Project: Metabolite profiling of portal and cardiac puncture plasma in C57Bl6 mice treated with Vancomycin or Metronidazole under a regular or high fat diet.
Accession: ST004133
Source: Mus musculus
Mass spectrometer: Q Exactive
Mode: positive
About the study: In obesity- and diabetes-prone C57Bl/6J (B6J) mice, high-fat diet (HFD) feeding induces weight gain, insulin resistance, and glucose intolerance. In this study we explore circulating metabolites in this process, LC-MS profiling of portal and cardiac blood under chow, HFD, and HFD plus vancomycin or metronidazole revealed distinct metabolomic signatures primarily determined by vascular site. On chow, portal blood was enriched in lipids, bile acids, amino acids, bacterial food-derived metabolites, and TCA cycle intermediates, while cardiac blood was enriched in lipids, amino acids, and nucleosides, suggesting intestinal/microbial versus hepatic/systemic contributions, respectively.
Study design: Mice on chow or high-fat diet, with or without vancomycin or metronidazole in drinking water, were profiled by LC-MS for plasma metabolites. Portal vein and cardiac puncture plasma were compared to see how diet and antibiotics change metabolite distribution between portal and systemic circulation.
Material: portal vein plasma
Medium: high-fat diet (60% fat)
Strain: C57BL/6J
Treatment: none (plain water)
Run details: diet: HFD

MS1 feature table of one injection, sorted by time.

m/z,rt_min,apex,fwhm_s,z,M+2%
140.999,0.34,2.3e6,2,-,-
203.051,0.34,4.0e5,1,-,-
72.080,0.34,2.7e5,1,-,-
204.048,0.35,2.2e6,67,1,4
186.195,0.35,9.6e5,2,1,-
212.211,0.35,6.3e5,2,1,-
188.211,0.35,6.0e5,2,1,-
104.106,0.35,3.6e5,1,-,-
80.947,0.35,2.8e5,2,-,-
160.180,0.35,2.6e5,2,-,-
90.976,0.35,2.5e5,2,-,-
270.288,0.35,2.1e5,2,-,-
153.138,0.35,2.0e5,2,-,-
268.272,0.35,2.0e5,1,-,-
160.022,0.35,1.8e5,1,-,-
272.304,0.35,1.6e5,1,-,-
162.111,0.35,1.6e5,1,-,-
141.138,0.35,1.3e6,1,1,-
117.138,0.35,1.1e6,2,-,-
111.091,0.35,9.8e5,1,-,-
118.122,0.35,7.6e5,1,-,-
216.242,0.35,6.1e5,1,1,-
184.985,0.35,5.8e5,65,-,-
158.164,0.35,4.8e5,2,-,-
101.119,0.35,4.7e5,2,-,-
187.216,0.35,4.7e5,1,-,-
184.180,0.35,4.4e5,2,-,-
116.106,0.35,4.4e5,3,1,-
88.075,0.35,4.4e5,2,-,-
244.273,0.35,4.0e5,1,-,-
130.158,0.35,4.0e5,2,-,-
87.091,0.35,3.9e5,1,-,-
86.096,0.35,3.7e5,1,-,-
187.179,0.35,3.1e5,2,-,-
212.073,0.35,3.0e5,3,-,-
114.066,0.35,2.7e5,6,-,-
159.148,0.35,2.5e5,1,-,-
156.149,0.35,2.4e5,2,-,-
161.164,0.35,2.4e5,1,-,-
102.124,0.35,2.4e5,1,-,-
146.153,0.35,2.3e5,1,-,-
102.131,0.35,2.2e5,1,-,-
113.107,0.35,2.2e5,2,-,-
758.561,0.35,2.1e5,2,1,-
157.169,0.35,2.0e5,2,-,-
143.154,0.35,1.9e5,3,-,-
141.958,0.35,1.9e5,1,-,-
328.231,0.35,1.9e5,4,-,-
182.984,0.35,1.8e5,3,-,-
202.229,0.35,1.7e5,2,-,-
284.205,0.36,6.4e5,4,1,-
118.064,0.36,4.5e5,4,-,-
211.043,0.36,1.5e5,5,-,-
240.179,0.36,1.2e6,7,-,-
186.980,0.36,2.1e5,65,-,-
168.037,0.36,2.0e5,2,-,-
135.101,0.38,4.5e5,34,1,-
144.981,0.38,4.5e5,11,1,61
196.153,0.39,6.1e5,18,-,-
163.132,0.40,1.0e6,8,1,-
139.122,0.42,5.6e5,5,-,-
114.091,0.42,2.6e5,8,-,-
296.043,0.43,4.9e5,12,-,-
100.075,0.47,2.6e5,9,-,-
114.091,0.50,2.4e5,2,-,-
100.075,0.50,2.3e5,2,-,-
163.132,0.54,9.6e5,5,-,-
171.148,0.54,5.9e5,2,-,-
100.075,0.55,2.2e5,4,-,-
114.091,0.57,2.4e5,5,-,-
163.132,0.57,9.2e5,5,-,-
171.148,0.58,5.7e5,4,-,-
74.096,0.62,2.2e6,2,-,-
171.148,0.63,5.8e5,2,-,-
163.132,0.64,9.0e5,6,-,-
130.060,0.64,4.1e5,14,-,-
74.096,0.67,1.8e6,2,-,-
171.148,0.67,5.9e5,4,-,-
74.096,0.69,1.7e6,4,-,-
130.060,0.69,4.3e5,3,-,-
79.021,0.70,9.8e5,16,-,-
114.091,0.70,2.4e5,2,-,-
74.096,0.73,1.4e6,4,-,-
171.148,0.73,5.9e5,3,-,-
130.060,0.74,4.4e5,3,-,-
114.091,0.76,2.4e5,1,-,-
163.132,0.76,9.0e5,36,-,-
114.091,0.79,2.4e5,3,-,-
83.060,0.79,1.9e5,25,1,-
173.077,0.82,3.8e5,18,-,-
74.096,0.82,1.1e6,4,-,-
171.148,0.84,6.0e5,4,-,-
130.060,0.84,4.8e5,1,-,-
168.122,0.84,3.3e5,25,-,-
114.091,0.84,2.6e5,7,-,-
245.074,0.86,1.7e5,66,-,-
130.060,0.87,5.1e5,4,-,-
173.077,0.88,4.1e5,6,1,-
171.148,0.92,6.2e5,4,-,-
223.987,0.92,4.6e5,56,-,-
226.011,0.92,1.5e5,63,-,-
130.060,0.92,5.3e5,2,-,-
173.077,0.95,3.5e5,3,-,-
130.060,0.96,5.0e5,2,-,-
171.148,0.98,5.9e5,5,-,-
177.038,0.98,2.4e5,6,-,-
114.091,0.98,2.4e5,7,-,-
194.065,0.98,1.9e5,6,-,-
206.047,1.02,3.0e5,5,1,5
279.135,1.02,2.4e5,8,-,-
223.073,1.02,6.7e5,5,-,-
168.122,1.04,4.0e5,13,-,-
211.111,1.04,2.6e5,6,-,-
250.036,1.05,7.6e5,7,1,5
171.148,1.08,6.1e5,7,-,-
250.986,1.08,1.4e6,14,-,-
202.052,1.08,1.8e5,8,1,-
369.349,1.10,1.2e6,5,1,-
89.059,1.10,1.4e5,66,-,-
299.034,1.10,1.4e5,7,1,12
282.008,1.11,4.8e5,7,-,-
151.096,1.13,1.9e6,56,-,-
168.122,1.13,4.2e5,22,-,-
86.096,1.16,2.5e5,2,-,-
144.981,1.17,2.0e5,8,-,-
146.979,1.17,1.6e5,8,-,-
196.125,1.18,2.3e5,74,-,-
473.954,1.18,2.3e5,4,-,-
519.012,1.18,2.0e5,4,-,-
189.061,1.19,1.7e5,3,-,-
241.002,1.19,7.2e5,6,-,-
146.055,1.20,1.5e5,3,-,-
130.060,1.20,5.5e5,14,-,-
114.091,1.22,2.5e5,13,-,-
212.148,1.22,2.0e5,72,-,-
171.148,1.22,5.8e5,3,-,-
239.147,1.23,9.2e5,76,-,-
130.060,1.24,5.8e5,2,1,2
256.174,1.28,4.0e5,75,-,-
190.049,1.28,4.0e5,11,-,-
131.533,1.29,3.3e5,1,-,-
111.020,1.29,3.3e5,4,-,-
132.530,1.29,1.6e5,1,-,-
74.096,1.30,7.3e5,1,-,-
130.060,1.30,5.8e5,2,-,-
296.043,1.30,3.7e5,14,1,-
189.061,1.30,1.5e5,3,-,-
173.077,1.30,2.4e5,10,1,-
74.096,1.32,7.3e5,11,-,-
130.060,1.32,6.2e5,7,-,-
114.091,1.33,2.2e5,8,-,-
85.039,1.33,2.7e5,53,-,-
114.986,1.34,4.7e5,2,-,-
217.103,1.34,2.7e5,10,-,-
94.065,1.34,1.5e5,62,-,-
163.132,1.36,7.7e5,7,-,-
411.835,1.38,1.6e5,6,-,-
140.106,1.38,2.5e5,63,-,-
213.936,1.39,1.5e5,6,-,-
310.887,1.40,7.5e5,6,-,-
114.986,1.40,7.3e5,3,-,-
312.885,1.40,7.1e5,6,-,-
116.984,1.40,7.0e5,6,-,-
506.790,1.40,4.2e5,6,-,-
508.788,1.40,3.9e5,6,-,-
308.890,1.40,2.6e5,6,-,-
409.837,1.40,2.3e5,6,-,-
314.883,1.40,2.3e5,6,-,-
605.740,1.40,1.5e5,6,-,-
504.792,1.40,2.0e5,6,-,-
510.786,1.40,2.0e5,6,-,-
407.840,1.40,1.7e5,5,-,-
114.091,1.41,2.3e5,26,-,-
344.225,1.43,1.7e5,77,-,-
300.199,1.44,3.8e5,77,-,-
283.173,1.45,1.8e5,76,-,-
277.214,1.50,3.7e5,7,-,-
772.266,1.50,1.5e5,5,-,-
293.209,1.51,3.7e5,6,-,-
311.219,1.51,3.2e5,6,1,-
76.732,1.51,1.9e5,6,-,-
664.570,1.51,1.9e5,5,1,-
257.225,1.51,1.6e5,6,-,-
706.607,1.51,1.5e5,7,1,-
79.400,1.51,1.5e5,6,-,-
295.225,1.51,1.3e6,6,1,-
161.132,1.51,4.2e5,8,1,-
147.116,1.51,2.8e5,7,-,-
696.588,1.51,2.7e5,5,1,-
768.570,1.51,2.6e5,6,1,29
149.132,1.51,2.1e5,7,-,-
319.224,1.52,5.7e5,6,1,-
243.209,1.52,2.8e5,7,1,-
687.565,1.52,2.0e5,5,1,-
279.193,1.52,1.8e5,6,1,-
76.845,1.52,1.6e5,6,-,-
663.566,1.52,3.9e5,6,-,-
301.214,1.52,1.5e5,5,-,-
367.333,1.53,1.0e6,8,1,26
383.328,1.53,6.8e5,13,1,-
